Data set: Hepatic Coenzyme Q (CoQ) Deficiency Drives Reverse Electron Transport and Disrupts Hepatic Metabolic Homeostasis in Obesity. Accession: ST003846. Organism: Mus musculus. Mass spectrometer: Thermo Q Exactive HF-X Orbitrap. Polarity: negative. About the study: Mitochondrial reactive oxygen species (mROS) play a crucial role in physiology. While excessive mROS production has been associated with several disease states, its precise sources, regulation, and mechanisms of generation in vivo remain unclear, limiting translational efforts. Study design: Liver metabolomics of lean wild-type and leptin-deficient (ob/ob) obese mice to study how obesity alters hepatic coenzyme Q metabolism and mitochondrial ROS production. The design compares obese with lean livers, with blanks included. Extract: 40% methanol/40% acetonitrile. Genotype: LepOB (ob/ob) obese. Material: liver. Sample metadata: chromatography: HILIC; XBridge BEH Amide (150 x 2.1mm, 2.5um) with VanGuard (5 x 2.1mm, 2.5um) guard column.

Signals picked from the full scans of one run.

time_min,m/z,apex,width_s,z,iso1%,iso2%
0.34,230.766,2.6e5,63,-,-,-
0.39,103.957,1.7e5,21,-,-,-
1.02,232.764,4.2e5,60,-,-,-
1.02,234.762,2.6e5,62,-,-,-
1.06,134.866,5.6e6,58,-,-,-
1.06,136.863,1.6e6,33,-,-,-
1.06,172.958,6.6e5,62,-,-,-
1.06,194.906,3.0e5,57,-,-,-
1.09,132.868,5.0e6,18,-,-,-
1.09,465.304,1.7e6,4,1,29,-
1.09,94.981,9.2e5,67,-,-,-
1.09,116.929,8.1e5,7,-,-,-
1.09,156.912,3.7e5,62,-,-,-
1.09,119.017,3.5e5,41,-,-,-
1.09,489.277,2.8e5,4,-,-,-
1.09,138.860,2.6e5,13,-,-,-
1.09,201.026,2.3e5,67,-,-,-
1.09,112.923,2.3e5,5,-,-,-
1.09,498.930,1.8e5,5,-,-,-
1.09,459.294,1.8e5,4,-,-,-
1.09,154.948,1.6e5,16,-,-,-
1.09,76.970,1.5e5,47,-,-,-
1.11,649.505,1.1e6,5,1,39,-
1.11,699.522,1.1e6,6,1,43,-
1.11,675.522,8.2e5,6,1,44,-
1.11,865.505,7.6e5,5,1,55,-
1.11,321.211,7.1e5,4,1,14,-
1.11,239.060,5.4e5,8,-,-,-
1.11,819.520,5.2e5,4,1,46,-
1.11,165.041,4.4e5,5,-,-,-
1.11,299.006,4.4e5,71,1,11,-
1.11,673.506,4.3e5,5,1,46,-
1.11,421.227,4.2e5,4,-,-,-
1.11,623.490,4.2e5,5,1,38,-
1.11,725.538,3.9e5,6,1,47,-
1.11,697.506,3.8e5,5,1,45,-
1.11,485.283,3.7e5,4,1,32,-
1.11,723.521,2.9e5,5,1,51,-
1.11,473.282,2.6e5,5,-,-,-
1.11,817.505,2.4e5,4,1,51,-
1.11,223.028,1.9e5,8,-,-,-
1.11,647.489,1.7e5,5,1,42,-
1.11,374.992,1.6e5,69,1,16,-
1.13,265.148,1.0e7,4,1,13,5
1.13,415.306,6.0e6,4,1,25,3
1.13,413.291,2.6e6,5,1,23,-
1.13,651.521,2.3e6,6,1,38,-
1.13,293.179,1.7e6,5,-,-,-
1.13,461.291,1.2e6,4,1,31,-
1.13,677.538,1.1e6,6,1,49,-
1.13,325.184,5.2e5,5,-,-,-
1.13,223.799,4.9e5,10,-,-,-
1.13,221.801,4.4e5,10,-,-,-
1.13,625.506,4.4e5,8,1,41,-
1.13,311.169,4.3e5,5,-,-,-
1.13,437.291,4.0e5,4,-,-,-
1.13,313.079,3.4e5,6,-,-,-
1.13,105.960,2.9e5,4,-,-,-
1.13,339.200,2.2e5,4,-,-,-
1.13,701.539,2.0e5,6,1,55,-
1.13,417.322,1.5e5,5,1,26,-
1.15,337.039,2.1e6,4,-,-,-
1.15,434.266,1.7e6,5,-,-,-
1.15,374.245,1.4e6,5,-,-,-
1.15,679.554,7.9e5,8,1,48,12
1.15,653.537,7.1e5,9,1,45,11
1.15,389.291,3.6e5,5,-,-,-
1.15,297.153,1.5e5,4,-,-,-
1.17,134.866,3.1e6,5,-,-,-
1.17,321.044,2.4e6,5,-,-,-
1.17,230.997,8.0e5,4,-,-,-
1.17,119.017,2.1e5,7,-,-,-
1.17,347.187,1.5e5,6,1,19,-
1.19,327.233,5.8e6,5,1,23,3
1.19,283.264,4.6e6,5,1,19,-
1.19,329.249,1.4e6,4,1,23,-
1.19,305.249,1.1e6,5,1,21,-
1.19,309.280,6.6e5,4,1,20,-
1.19,307.264,4.6e5,4,1,21,-
1.19,225.796,2.7e5,10,-,-,-
1.19,331.264,2.2e5,4,-,-,-
1.19,747.519,2.0e5,10,1,41,10
1.22,281.249,2.1e7,5,1,20,2
1.22,279.233,9.8e6,5,1,18,-
1.22,303.233,1.7e6,5,1,21,-
1.22,864.579,1.2e6,7,1,50,30
1.22,302.221,6.9e5,4,-,-,-
1.22,890.595,2.6e5,6,1,58,-
1.22,267.233,2.1e5,5,-,-,-
1.22,188.986,2.0e5,18,-,-,-
1.24,255.233,1.2e7,5,1,17,1
1.24,253.217,6.8e6,6,1,17,-
1.24,277.218,1.9e6,6,1,17,-
1.24,840.580,8.7e5,6,1,55,-
1.24,788.526,8.0e5,6,1,50,-
1.24,838.564,3.9e5,6,1,54,-
1.24,736.493,3.3e5,6,1,57,-
1.24,892.611,2.0e5,7,1,65,22
1.24,760.495,1.9e5,6,1,47,-
1.26,762.510,2.5e6,6,1,48,-
